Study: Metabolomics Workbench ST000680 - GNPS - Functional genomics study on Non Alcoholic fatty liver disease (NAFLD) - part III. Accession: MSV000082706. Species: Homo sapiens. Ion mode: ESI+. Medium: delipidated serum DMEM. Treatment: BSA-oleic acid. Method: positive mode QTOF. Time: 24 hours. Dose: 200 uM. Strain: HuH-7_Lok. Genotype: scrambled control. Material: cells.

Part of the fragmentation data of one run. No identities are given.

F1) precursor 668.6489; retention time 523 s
TOP [over 70%]: 668.6452 | HIGH [30 to 70%]: 633.5728 | MID [10 to 30%]: 650.6438 | LOW [up to 10%]: 339.2908; 340.2899; 341.3009; 367.3218; 368.3298; 369.3338; 632.5756

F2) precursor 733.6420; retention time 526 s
TOP [over 70%]: 184.0733 | MID [10 to 30%]: 59.0630; 185.0753; 387.3596; 628.5260 | LOW [up to 10%]: 388.3594; 409.3277; 410.3325; 632.6332; 716.5870

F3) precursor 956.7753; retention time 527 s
TOP [over 70%]: 898.7288; 956.7648 | LOW [up to 10%]: 184.0730; 657.5837; 863.6791; 874.6119; 896.6166; 896.6530; 921.7316; 939.7398

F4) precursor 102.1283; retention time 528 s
TOP [over 70%]: 102.1287 | HIGH [30 to 70%]: 60.0473; 60.0838 | LOW [up to 10%]: 57.0740; 58.0688; 74.0976

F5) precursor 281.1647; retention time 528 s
TOP [over 70%]: 150.0264; 151.0278 | HIGH [30 to 70%]: 149.0225 | MID [10 to 30%]: 207.0907; 281.1624 | LOW [up to 10%]: 121.0301; 122.0311; 123.0344; 205.0877; 206.0866

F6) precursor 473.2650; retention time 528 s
TOP [over 70%]: 473.2646 | MID [10 to 30%]: 59.0631; 413.2578 | LOW [up to 10%]: 88.1120; 413.2796; 438.3019; 443.3441

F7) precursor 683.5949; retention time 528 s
TOP [over 70%]: 683.5994 | MID [10 to 30%]: 384.3198; 410.3372; 578.5206 | LOW [up to 10%]: 383.3144; 409.3321; 577.5152; 606.5585; 665.6614; 666.4733

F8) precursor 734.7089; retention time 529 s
TOP [over 70%]: 734.7026 | HIGH [30 to 70%]: 184.0723 | LOW [up to 10%]: 59.0625; 369.3550; 409.3280; 410.3351; 411.3394; 480.4308; 629.5315; 674.5889

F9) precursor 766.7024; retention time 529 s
TOP [over 70%]: 625.5128 | LOW [up to 10%]: 88.1138; 102.1268; 339.2929; 684.6356; 706.4880; 706.5113; 706.5436; 749.4832; 764.0968

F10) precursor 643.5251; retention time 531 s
TOP [over 70%]: 608.5692 | MID [10 to 30%]: 643.5267 | LOW [up to 10%]: 313.2736; 314.2777; 341.3035; 342.3081; 369.3358; 370.3382; 607.5612; 626.5864

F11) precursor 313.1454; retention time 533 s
TOP [over 70%]: 149.0236 | HIGH [30 to 70%]: 91.0552; 313.1475 | MID [10 to 30%]: 205.0858 | LOW [up to 10%]: 65.0436; 71.0877; 212.0988; 212.1240; 239.0674; 296.2045

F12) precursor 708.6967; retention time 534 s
TOP [over 70%]: 409.3300 | HIGH [30 to 70%]: 603.5313 | MID [10 to 30%]: 59.0634 | LOW [up to 10%]: 265.2506; 437.3581; 632.6315; 691.5874

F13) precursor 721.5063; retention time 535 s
TOP [over 70%]: 721.5018 | MID [10 to 30%]: 686.6089 | LOW [up to 10%]: 59.0626; 88.1123; 339.2891; 340.2915; 421.3604; 422.3711; 658.6456; 704.6160

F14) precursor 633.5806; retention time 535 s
TOP [over 70%]: 264.2679; 265.2715 | HIGH [30 to 70%]: 615.6254 | MID [10 to 30%]: 252.2666; 282.2787; 283.2828; 603.6215 | LOW [up to 10%]: 253.2714; 369.3903; 631.6188

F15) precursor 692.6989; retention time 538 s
TOP [over 70%]: 692.7006 | HIGH [30 to 70%]: 414.2689 | MID [10 to 30%]: 301.1415; 413.2656; 657.5770 | LOW [up to 10%]: 59.0627; 302.1445; 369.3389; 577.5183; 674.6702

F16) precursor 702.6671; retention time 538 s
TOP [over 70%]: 684.6633 | HIGH [30 to 70%]: 702.6619 | MID [10 to 30%]: 318.3162; 666.6530 | LOW [up to 10%]: 290.2842; 292.3007; 308.2906; 320.3308; 400.3917; 634.6600

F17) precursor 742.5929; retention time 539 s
TOP [over 70%]: 742.5869 | MID [10 to 30%]: 443.3140; 601.5142; 603.5314 | LOW [up to 10%]: 352.3473; 627.5361; 657.6349; 685.6111; 707.6443; 725.6216

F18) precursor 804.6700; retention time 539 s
TOP [over 70%]: 804.6729 | MID [10 to 30%]: 522.4160 | LOW [up to 10%]: 184.0733; 309.2751; 413.2651; 414.2693; 490.3957; 519.4451; 521.4556; 603.5351

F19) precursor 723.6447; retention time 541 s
TOP [over 70%]: 424.3636; 663.4511; 688.6199 | HIGH [30 to 70%]: 59.0637; 423.3607 | MID [10 to 30%]: 245.1926; 551.3308; 604.5277; 607.3923; 706.6149

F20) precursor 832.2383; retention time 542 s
TOP [over 70%]: 832.2429 | MID [10 to 30%]: 355.0724 | LOW [up to 10%]: 184.0745; 221.0864; 266.9965; 281.0506; 341.0250; 429.0867; 503.1043; 772.6034

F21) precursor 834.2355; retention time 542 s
TOP [over 70%]: 834.2373 | MID [10 to 30%]: 535.4331; 563.4667; 575.4999 | LOW [up to 10%]: 355.0677; 357.0703; 547.4700; 577.5184; 603.5303; 817.6855

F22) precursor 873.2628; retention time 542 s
TOP [over 70%]: 873.2688 | HIGH [30 to 70%]: 184.0729 | MID [10 to 30%]: 786.6026 | LOW [up to 10%]: 59.0630; 185.0783; 573.4895; 575.5062; 576.5004; 838.7031; 856.7252

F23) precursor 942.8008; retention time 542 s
TOP [over 70%]: 942.7905 | LOW [up to 10%]: 184.0754; 643.5066; 646.6617; 674.6243; 686.5773; 879.7377; 884.7532; 907.7354; 925.7843

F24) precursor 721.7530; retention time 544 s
TOP [over 70%]: 686.6122 | MID [10 to 30%]: 704.6213 | LOW [up to 10%]: 339.2867; 341.3030; 342.3060; 420.3532; 421.3676; 422.3719; 423.3828; 424.3853

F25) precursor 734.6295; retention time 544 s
TOP [over 70%]: 465.3885 | HIGH [30 to 70%]: 184.0731; 435.3434 | MID [10 to 30%]: 409.3298; 463.3768; 491.4060; 517.4190; 573.4839; 629.5479; 717.6042

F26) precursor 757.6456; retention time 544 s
TOP [over 70%]: 757.6411 | MID [10 to 30%]: 675.6449 | LOW [up to 10%]: 59.0628; 184.0669; 384.3327; 389.2308; 604.5334; 675.6645; 698.4880; 699.6056

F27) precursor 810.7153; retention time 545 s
TOP [over 70%]: 537.4495; 551.4994; 577.5189 | HIGH [30 to 70%]: 184.0717; 523.4698; 549.4833; 565.4777 | MID [10 to 30%]: 750.6240; 751.5211; 793.6816

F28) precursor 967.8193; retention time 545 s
TOP [over 70%]: 967.8116 | MID [10 to 30%]: 184.0721 | LOW [up to 10%]: 685.5532; 685.5848; 688.6470; 689.5545; 689.6594; 907.6777; 907.7529; 932.7623

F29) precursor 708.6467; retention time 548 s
TOP [over 70%]: 673.6122 | HIGH [30 to 70%]: 708.6429 | MID [10 to 30%]: 409.3685 | LOW [up to 10%]: 311.2549; 325.2726; 339.2901; 423.3848; 437.4000; 663.4572; 691.6207

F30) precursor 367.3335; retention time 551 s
TOP [over 70%]: 88.1137 | HIGH [30 to 70%]: 89.1162; 367.3343 | LOW [up to 10%]: 157.1072; 159.1165; 301.1513; 322.3120

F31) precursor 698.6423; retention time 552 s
TOP [over 70%]: 698.6430 | HIGH [30 to 70%]: 663.6117 | MID [10 to 30%]: 314.2760; 424.3873; 425.3813; 681.6201 | LOW [up to 10%]: 313.2733; 315.2792; 407.3676; 423.3871

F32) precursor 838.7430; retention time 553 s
TOP [over 70%]: 838.7429 | HIGH [30 to 70%]: 549.4860; 551.4994; 577.5182 | MID [10 to 30%]: 521.4551; 547.4712; 565.4763; 803.7084; 821.7134 | LOW [up to 10%]: 539.4589

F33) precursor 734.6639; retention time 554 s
TOP [over 70%]: 184.0718; 699.6235; 734.6539 | MID [10 to 30%]: 717.6318 | LOW [up to 10%]: 185.0762; 339.2807; 435.3773; 437.3942; 449.4061; 465.3939

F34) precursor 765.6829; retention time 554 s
TOP [over 70%]: 765.6783 | LOW [up to 10%]: 59.0641; 88.1129; 102.1287; 660.6606; 678.6650; 680.6102; 683.6162; 703.6093; 748.7219

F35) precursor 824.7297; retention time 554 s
TOP [over 70%]: 824.7262 | MID [10 to 30%]: 537.4700; 551.4742; 565.4960; 807.6891 | LOW [up to 10%]: 479.3975; 523.4838; 550.4839; 577.5071; 579.4980

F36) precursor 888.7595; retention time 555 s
TOP [over 70%]: 888.7587 | HIGH [30 to 70%]: 853.7240 | MID [10 to 30%]: 575.5010; 589.4810; 591.4971; 601.5158; 603.5325 | LOW [up to 10%]: 571.4700; 617.5112; 871.7310

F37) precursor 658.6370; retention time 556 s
TOP [over 70%]: 640.6265 | MID [10 to 30%]: 360.3513; 658.6417

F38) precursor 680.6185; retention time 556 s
TOP [over 70%]: 680.6187 | MID [10 to 30%]: 662.6697; 663.4517 | LOW [up to 10%]: 292.3007; 293.3028; 495.2646; 551.3280; 607.3884; 644.6606; 678.4467

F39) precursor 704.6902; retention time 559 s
TOP [over 70%]: 686.6764 | HIGH [30 to 70%]: 704.6827 | MID [10 to 30%]: 320.3297; 668.6645 | LOW [up to 10%]: 184.0717; 290.2885; 292.2953; 308.3301; 318.3180; 402.4031

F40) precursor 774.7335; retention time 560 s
TOP [over 70%]: 756.7189 | HIGH [30 to 70%]: 774.7249 | MID [10 to 30%]: 264.2675; 474.4625 | LOW [up to 10%]: 236.2367; 502.4973; 505.4211; 519.4377; 520.5089; 522.5208

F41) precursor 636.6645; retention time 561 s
TOP [over 70%]: 636.6607 | HIGH [30 to 70%]: 618.6497 | MID [10 to 30%]: 268.2990 | LOW [up to 10%]: 240.2661; 286.3069; 368.3854; 601.5172

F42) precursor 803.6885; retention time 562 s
TOP [over 70%]: 413.2621 | MID [10 to 30%]: 743.5913 | LOW [up to 10%]: 59.0633; 184.0731; 264.2469; 433.3270; 743.6240; 785.6996; 785.7397; 786.7172

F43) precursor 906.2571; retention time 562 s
TOP [over 70%]: 906.2592 | MID [10 to 30%]: 355.0694; 429.0901 | LOW [up to 10%]: 221.0857; 281.0492; 341.0182; 589.5096; 603.5335; 870.7515; 871.7615

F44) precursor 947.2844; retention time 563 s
TOP [over 70%]: 947.2856 | LOW [up to 10%]: 59.0622; 601.5321; 603.5268; 604.5371; 614.5204; 887.5971; 887.6941; 929.7944; 930.5865

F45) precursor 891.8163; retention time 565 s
TOP [over 70%]: 592.4995; 604.5361; 856.7435 | HIGH [30 to 70%]: 576.5044; 591.4966; 603.5331 | MID [10 to 30%]: 574.4894; 575.5005; 602.5203; 874.7546

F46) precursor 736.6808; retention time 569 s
TOP [over 70%]: 701.6413 | HIGH [30 to 70%]: 736.6725 | MID [10 to 30%]: 339.2870; 437.3955 | LOW [up to 10%]: 325.2730; 451.4132; 465.4284; 719.6516

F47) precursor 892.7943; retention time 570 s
TOP [over 70%]: 575.4998; 603.5307 | HIGH [30 to 70%]: 857.7538; 892.7880 | MID [10 to 30%]: 592.4996; 593.5043; 875.7647 | LOW [up to 10%]: 577.5146; 601.5168; 605.5397

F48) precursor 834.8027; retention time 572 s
TOP [over 70%]: 549.4841 | HIGH [30 to 70%]: 88.1127; 534.4822; 535.4863; 575.4979; 817.7441 | MID [10 to 30%]: 521.4557; 547.4697; 603.5331 | LOW [up to 10%]: 577.5146

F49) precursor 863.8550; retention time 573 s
TOP [over 70%]: 863.8466 | HIGH [30 to 70%]: 604.5351 | MID [10 to 30%]: 88.1126; 563.4679; 564.4678; 603.5347 | LOW [up to 10%]: 550.4851; 577.5172; 758.7402; 776.7381

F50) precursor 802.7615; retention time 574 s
TOP [over 70%]: 802.7567 | HIGH [30 to 70%]: 784.7521 | MID [10 to 30%]: 520.5079; 522.5225 | LOW [up to 10%]: 264.2692; 502.4946; 531.4374; 538.5174; 540.5329; 547.4677

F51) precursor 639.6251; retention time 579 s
TOP [over 70%]: 604.5329 | HIGH [30 to 70%]: 313.2724; 339.2900; 621.6116; 639.6156 | MID [10 to 30%]: 340.2893 | LOW [up to 10%]: 285.2339; 403.3318; 622.3290; 622.6429

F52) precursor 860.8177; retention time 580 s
TOP [over 70%]: 549.4863; 575.5018; 577.5157 | HIGH [30 to 70%]: 843.7058 | MID [10 to 30%]: 88.1133; 339.2895; 547.4691; 603.5327 | LOW [up to 10%]: 561.4494; 825.6867

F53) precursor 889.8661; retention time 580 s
TOP [over 70%]: 889.8623 | MID [10 to 30%]: 88.1129; 578.5236; 604.5366; 784.7504 | LOW [up to 10%]: 577.5203; 589.4800; 603.5360; 630.5495; 872.7460

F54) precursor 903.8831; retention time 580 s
TOP [over 70%]: 603.5323 | HIGH [30 to 70%]: 604.5350 | MID [10 to 30%]: 885.7863 | LOW [up to 10%]: 575.5087; 605.5358; 621.5416; 631.5620; 821.6597; 886.7550; 886.7924

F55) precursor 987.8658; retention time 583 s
TOP [over 70%]: 987.8571 | LOW [up to 10%]: 59.0624; 88.1135; 670.5707; 900.7313; 925.7777; 927.7170; 936.8170; 952.7759; 970.6769

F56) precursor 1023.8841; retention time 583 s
TOP [over 70%]: 1023.8704 | HIGH [30 to 70%]: 745.6308 | LOW [up to 10%]: 184.0729; 301.1461; 795.6486; 921.6483; 963.7481; 988.8533; 988.9053; 1006.8620

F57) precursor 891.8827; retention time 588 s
TOP [over 70%]: 891.8792 | MID [10 to 30%]: 88.1134 | LOW [up to 10%]: 547.4674; 577.5167; 578.5202; 592.5020; 604.5353; 621.4856; 804.7764; 874.7550

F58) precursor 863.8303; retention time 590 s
TOP [over 70%]: 578.5206 | HIGH [30 to 70%]: 88.1133; 577.5154 | MID [10 to 30%]: 549.4853; 550.4894; 576.5023; 604.5350; 846.7504 | LOW [up to 10%]: 564.5170; 575.4994

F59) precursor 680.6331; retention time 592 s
TOP [over 70%]: 663.4495 | HIGH [30 to 70%]: 607.3894 | MID [10 to 30%]: 495.2639; 551.3272; 680.6261 | LOW [up to 10%]: 409.3819; 439.2050

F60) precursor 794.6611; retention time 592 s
TOP [over 70%]: 522.4587; 523.4619 | HIGH [30 to 70%]: 494.4276; 495.4318; 521.4515; 548.4749; 549.4787; 551.4944; 576.5056; 577.5093

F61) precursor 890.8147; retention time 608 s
TOP [over 70%]: 890.8080 | HIGH [30 to 70%]: 88.1135; 577.5179 | LOW [up to 10%]: 575.4998; 579.5385; 591.4979; 603.5310; 605.5480; 617.5222; 873.7490

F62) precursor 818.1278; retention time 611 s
TOP [over 70%]: 549.4848 | HIGH [30 to 70%]: 547.4713 | MID [10 to 30%]: 519.4461; 535.4664; 545.4488; 551.5091; 563.5135; 573.4946; 575.5006 | LOW [up to 10%]: 801.6852

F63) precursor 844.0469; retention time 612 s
TOP [over 70%]: 575.5009 | HIGH [30 to 70%]: 577.5162 | MID [10 to 30%]: 521.4373; 545.4518; 547.4597; 549.4871; 573.4765; 603.5077; 827.7225 | LOW [up to 10%]: 572.5700

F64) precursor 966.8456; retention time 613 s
TOP [over 70%]: 966.8382 | MID [10 to 30%]: 88.1132 | LOW [up to 10%]: 369.3481; 573.4894; 577.5170; 655.5790; 667.5551; 931.8546; 949.7711; 949.8849

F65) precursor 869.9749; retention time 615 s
TOP [over 70%]: 601.5173; 603.5271 | HIGH [30 to 70%]: 547.4742; 571.4739; 573.4816; 851.7666 | MID [10 to 30%]: 549.4800; 597.4805; 853.7142; 866.9232

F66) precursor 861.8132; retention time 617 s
TOP [over 70%]: 562.4895 | HIGH [30 to 70%]: 561.4858; 564.5051; 575.5013; 576.5057; 589.5181; 590.5205; 604.5367 | MID [10 to 30%]: 563.5015; 588.5057

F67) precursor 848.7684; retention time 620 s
TOP [over 70%]: 549.4821; 577.5126 | HIGH [30 to 70%]: 575.4976; 603.5285; 848.7635 | MID [10 to 30%]: 551.3727; 831.7388 | LOW [up to 10%]: 265.2511; 551.0209; 846.0575

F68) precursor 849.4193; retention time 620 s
TOP [over 70%]: 549.4832 | HIGH [30 to 70%]: 550.4871; 575.4991; 576.5035; 577.5142; 578.5176; 603.5308; 604.5347 | LOW [up to 10%]: 265.2519; 832.7446

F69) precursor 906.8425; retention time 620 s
TOP [over 70%]: 906.8343 | MID [10 to 30%]: 102.1280 | LOW [up to 10%]: 74.0987; 88.1132; 575.4720; 579.5231; 605.5483; 874.7872; 903.7437; 903.9336

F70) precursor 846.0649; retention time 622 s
TOP [over 70%]: 577.5165 | HIGH [30 to 70%]: 547.4673; 573.4887; 575.4995 | MID [10 to 30%]: 523.4718; 549.4705; 563.4971; 576.4940; 601.5162; 603.5342

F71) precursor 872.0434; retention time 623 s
TOP [over 70%]: 603.5283 | HIGH [30 to 70%]: 573.4859 | MID [10 to 30%]: 549.4846; 575.5025; 601.5163 | LOW [up to 10%]: 339.2937; 551.4991; 599.4993; 627.5320; 855.7399

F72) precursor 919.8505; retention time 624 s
TOP [over 70%]: 919.8461 | HIGH [30 to 70%]: 614.8919 | MID [10 to 30%]: 88.1131; 613.8881; 615.8937 | LOW [up to 10%]: 89.1162; 612.8813

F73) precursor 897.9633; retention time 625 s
TOP [over 70%]: 575.4987 | HIGH [30 to 70%]: 551.5000; 577.5192; 599.4985; 601.5190; 625.5178; 627.5248; 629.5515; 881.7579 | MID [10 to 30%]: 573.4849

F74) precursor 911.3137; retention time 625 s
TOP [over 70%]: 911.3041 | MID [10 to 30%]: 601.5161; 603.5306; 606.8488; 607.8498; 608.8531; 609.8636 | LOW [up to 10%]: 575.5002; 629.5493; 900.8162

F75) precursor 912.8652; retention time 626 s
TOP [over 70%]: 603.5317; 613.5160 | HIGH [30 to 70%]: 589.5167; 895.7715 | MID [10 to 30%]: 339.2880; 591.5317; 627.5316; 641.5476; 894.8611 | LOW [up to 10%]: 575.4998

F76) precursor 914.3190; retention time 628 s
TOP [over 70%]: 615.5312; 632.6298; 914.3268 | HIGH [30 to 70%]: 589.5173; 590.5181; 603.5329; 604.5380; 610.8724; 614.5220 | MID [10 to 30%]: 591.5286

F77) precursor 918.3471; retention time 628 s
TOP [over 70%]: 613.8904; 918.3519 | LOW [up to 10%]: 88.1136; 612.8849; 614.8958

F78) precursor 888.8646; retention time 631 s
TOP [over 70%]: 589.5155; 603.5314 | MID [10 to 30%]: 563.5020; 575.5016; 577.5165; 591.5306; 601.5164; 615.5327; 617.5485; 871.7728

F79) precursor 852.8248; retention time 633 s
TOP [over 70%]: 578.5206; 579.5244 | HIGH [30 to 70%]: 552.5060; 553.5082 | MID [10 to 30%]: 551.4998; 577.5166 | LOW [up to 10%]: 550.4903; 580.5385; 581.5404; 607.5496

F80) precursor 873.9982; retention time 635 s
TOP [over 70%]: 574.5060; 575.4916; 575.5192; 603.5260 | HIGH [30 to 70%]: 549.4912; 550.5012; 573.4835; 577.5272; 601.5378; 604.5447

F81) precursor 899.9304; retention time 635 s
TOP [over 70%]: 601.5215; 603.5330 | HIGH [30 to 70%]: 577.5101; 627.5425 | MID [10 to 30%]: 264.2666; 289.2586; 575.5178; 599.4937; 600.5048; 881.7464

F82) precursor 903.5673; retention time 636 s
TOP [over 70%]: 603.5303; 604.5345 | HIGH [30 to 70%]: 886.7896 | LOW [up to 10%]: 265.2517; 339.2888; 578.5206; 605.5497; 606.1491; 606.5247; 630.5518

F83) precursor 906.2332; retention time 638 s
TOP [over 70%]: 605.5386; 606.5419 | HIGH [30 to 70%]: 604.5346 | MID [10 to 30%]: 603.5309 | LOW [up to 10%]: 579.5220; 580.5246; 607.5463; 631.5544; 632.5597; 888.7891

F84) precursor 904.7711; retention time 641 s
TOP [over 70%]: 604.5355; 605.5385 | HIGH [30 to 70%]: 603.5323 | MID [10 to 30%]: 578.5212; 579.5244; 631.5560; 887.7961 | LOW [up to 10%]: 606.5527; 607.5535; 630.5521

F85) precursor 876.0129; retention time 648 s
TOP [over 70%]: 576.5033 | HIGH [30 to 70%]: 575.5028; 577.5169; 603.5282; 604.5364 | LOW [up to 10%]: 578.5226; 579.5336; 602.5247; 605.5558; 858.7646

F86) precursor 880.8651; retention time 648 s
TOP [over 70%]: 578.5211; 579.5261; 580.5370; 581.5396; 607.5555 | HIGH [30 to 70%]: 606.5520 | MID [10 to 30%]: 577.5189; 605.5486 | LOW [up to 10%]: 552.5078; 553.5095

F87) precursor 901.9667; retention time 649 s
TOP [over 70%]: 603.5304 | MID [10 to 30%]: 578.5180; 601.5147; 602.5209 | LOW [up to 10%]: 575.5063; 577.5170; 604.5241; 604.5472; 630.5447; 884.7865

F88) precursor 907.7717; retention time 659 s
TOP [over 70%]: 606.5505 | HIGH [30 to 70%]: 578.5199; 580.5349; 605.5469; 607.5622; 608.5649; 633.5781; 634.5819 | MID [10 to 30%]: 577.5163; 579.5320

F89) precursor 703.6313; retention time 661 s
TOP [over 70%]: 184.0732 | HIGH [30 to 70%]: 369.3523 | MID [10 to 30%]: 335.2947; 367.3371 | LOW [up to 10%]: 287.2741; 301.2795; 551.4880; 563.4806; 662.5741; 685.5873

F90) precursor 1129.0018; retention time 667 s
TOP [over 70%]: 1129.0023 | MID [10 to 30%]: 575.4977; 577.5153; 603.5298; 829.7196 | LOW [up to 10%]: 547.4688; 573.4860; 601.5153; 855.7371; 857.7562

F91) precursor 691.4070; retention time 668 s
TOP [over 70%]: 413.2661 | MID [10 to 30%]: 301.1431 | LOW [up to 10%]: 369.3416; 370.3544; 409.3752; 411.9523

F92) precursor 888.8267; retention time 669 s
TOP [over 70%]: 575.5005; 589.5161; 603.5303 | LOW [up to 10%]: 547.4680; 577.5192; 591.5337; 601.5245; 617.5510; 619.5967; 871.7900

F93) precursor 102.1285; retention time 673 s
TOP [over 70%]: 102.1277 | HIGH [30 to 70%]: 60.0474 | MID [10 to 30%]: 58.0676; 60.0837 | LOW [up to 10%]: 57.0751; 72.0817; 74.0982

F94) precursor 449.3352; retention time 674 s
TOP [over 70%]: 449.3359 | HIGH [30 to 70%]: 59.0630 | LOW [up to 10%]: 88.1136; 102.1306; 366.2161

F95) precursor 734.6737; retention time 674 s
TOP [over 70%]: 184.0717; 369.3564 | HIGH [30 to 70%]: 734.6800 | MID [10 to 30%]: 383.3666 | LOW [up to 10%]: 185.0782; 186.0777; 233.2291; 381.3477; 609.2395; 717.6429

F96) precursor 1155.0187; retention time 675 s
TOP [over 70%]: 1155.0170 | MID [10 to 30%]: 603.5283; 855.7377 | LOW [up to 10%]: 573.4821; 575.4930; 577.5159; 599.4964; 601.5104; 881.7492; 883.7773

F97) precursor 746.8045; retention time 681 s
TOP [over 70%]: 746.8071 | MID [10 to 30%]: 369.3511 | LOW [up to 10%]: 184.0726; 605.5414

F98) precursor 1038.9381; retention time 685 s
TOP [over 70%]: 1038.9346 | HIGH [30 to 70%]: 715.6553 | MID [10 to 30%]: 627.5314; 687.6254; 739.6548; 1021.9102 | LOW [up to 10%]: 289.2517; 451.4128; 655.5633; 1003.8976

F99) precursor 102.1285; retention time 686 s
TOP [over 70%]: 102.1283 | HIGH [30 to 70%]: 60.0477; 60.0837 | MID [10 to 30%]: 58.0681 | LOW [up to 10%]: 57.0735; 72.0842; 74.0990; 84.0830

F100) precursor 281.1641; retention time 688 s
TOP [over 70%]: 150.0260; 151.0285 | HIGH [30 to 70%]: 149.0228 | MID [10 to 30%]: 206.0887; 207.0903; 281.1646 | LOW [up to 10%]: 121.0277; 122.0316; 123.0339; 205.0845

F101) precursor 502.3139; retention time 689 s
TOP [over 70%]: 502.3138 | HIGH [30 to 70%]: 485.3420 | MID [10 to 30%]: 88.1124; 359.2032 | LOW [up to 10%]: 102.1296; 133.0885; 165.0925; 177.1217; 291.2214; 359.2255

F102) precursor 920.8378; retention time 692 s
TOP [over 70%]: 621.5588; 920.8386 | HIGH [30 to 70%]: 649.5844 | MID [10 to 30%]: 623.5687; 647.5744 | LOW [up to 10%]: 367.3367; 369.3511

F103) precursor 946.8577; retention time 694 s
TOP [over 70%]: 946.8546 | HIGH [30 to 70%]: 647.5717 | MID [10 to 30%]: 623.5712; 649.5848 | LOW [up to 10%]: 365.3188; 369.3501; 621.5567; 673.5883; 675.6045; 929.8337

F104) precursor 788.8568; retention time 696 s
TOP [over 70%]: 788.8552 | MID [10 to 30%]: 184.0720 | LOW [up to 10%]: 185.0751; 369.3494; 383.3656

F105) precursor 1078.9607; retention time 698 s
TOP [over 70%]: 1078.9636 | MID [10 to 30%]: 993.8773; 1020.8922 | LOW [up to 10%]: 667.5588; 703.6613; 715.6622; 779.6824; 996.9018; 1045.8993; 1061.9316

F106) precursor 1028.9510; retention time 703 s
TOP [over 70%]: 1028.9545 | HIGH [30 to 70%]: 729.6696 | MID [10 to 30%]: 603.5298 | LOW [up to 10%]: 615.5306; 617.5469; 629.5450; 701.6419; 703.6562; 715.6570; 1011.9236

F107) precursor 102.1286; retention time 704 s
TOP [over 70%]: 102.1277 | HIGH [30 to 70%]: 60.0472; 60.0835 | LOW [up to 10%]: 57.0724; 58.0683; 72.0808; 74.0980

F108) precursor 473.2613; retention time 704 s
TOP [over 70%]: 473.2604 | HIGH [30 to 70%]: 413.2578 | MID [10 to 30%]: 59.0635 | LOW [up to 10%]: 88.1120; 88.1165; 456.3165

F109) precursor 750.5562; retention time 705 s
TOP [over 70%]: 750.5499 | HIGH [30 to 70%]: 369.3471 | LOW [up to 10%]: 88.1139; 161.1362; 203.1805; 287.2800; 367.3341; 368.2040; 733.6703

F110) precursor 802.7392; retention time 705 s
TOP [over 70%]: 369.3477 | HIGH [30 to 70%]: 802.7348 | LOW [up to 10%]: 135.1164; 184.0699; 243.2111; 743.6642; 785.7079

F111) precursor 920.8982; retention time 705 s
TOP [over 70%]: 647.6295; 920.8909 | HIGH [30 to 70%]: 621.6140 | MID [10 to 30%]: 577.5129; 903.8564 | LOW [up to 10%]: 649.5832; 649.6377; 675.6566; 903.8981

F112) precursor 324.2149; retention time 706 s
TOP [over 70%]: 324.2167 | HIGH [30 to 70%]: 149.0225; 279.1615 | MID [10 to 30%]: 181.0572; 205.0831 | LOW [up to 10%]: 84.0877; 88.1142; 101.0675; 139.0112; 307.1046

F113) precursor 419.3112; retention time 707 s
TOP [over 70%]: 149.0239 | HIGH [30 to 70%]: 127.1438 | MID [10 to 30%]: 59.0627; 71.0892; 89.1144; 293.1679; 336.1533; 378.1419

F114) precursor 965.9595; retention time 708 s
TOP [over 70%]: 692.6594 | HIGH [30 to 70%]: 552.5037; 691.6554 | MID [10 to 30%]: 551.5002; 579.5312; 580.5346; 663.6233; 664.6267 | LOW [up to 10%]: 720.6882

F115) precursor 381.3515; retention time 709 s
TOP [over 70%]: 102.1281 | HIGH [30 to 70%]: 103.1311 | MID [10 to 30%]: 381.3498 | LOW [up to 10%]: 60.0842; 191.1775; 229.1925; 299.2744; 311.2738

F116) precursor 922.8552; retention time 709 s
TOP [over 70%]: 623.5735; 922.8549 | HIGH [30 to 70%]: 649.5894 | LOW [up to 10%]: 367.3338; 621.5593; 651.6077

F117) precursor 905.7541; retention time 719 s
TOP [over 70%]: 606.5501 | HIGH [30 to 70%]: 604.5352; 605.5426 | MID [10 to 30%]: 603.5304; 632.5668 | LOW [up to 10%]: 577.5168; 578.5206; 623.4976; 631.5611; 888.8109

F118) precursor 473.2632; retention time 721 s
TOP [over 70%]: 473.2617 | HIGH [30 to 70%]: 413.2672 | MID [10 to 30%]: 59.0615; 301.1414; 414.2753 | LOW [up to 10%]: 88.1121
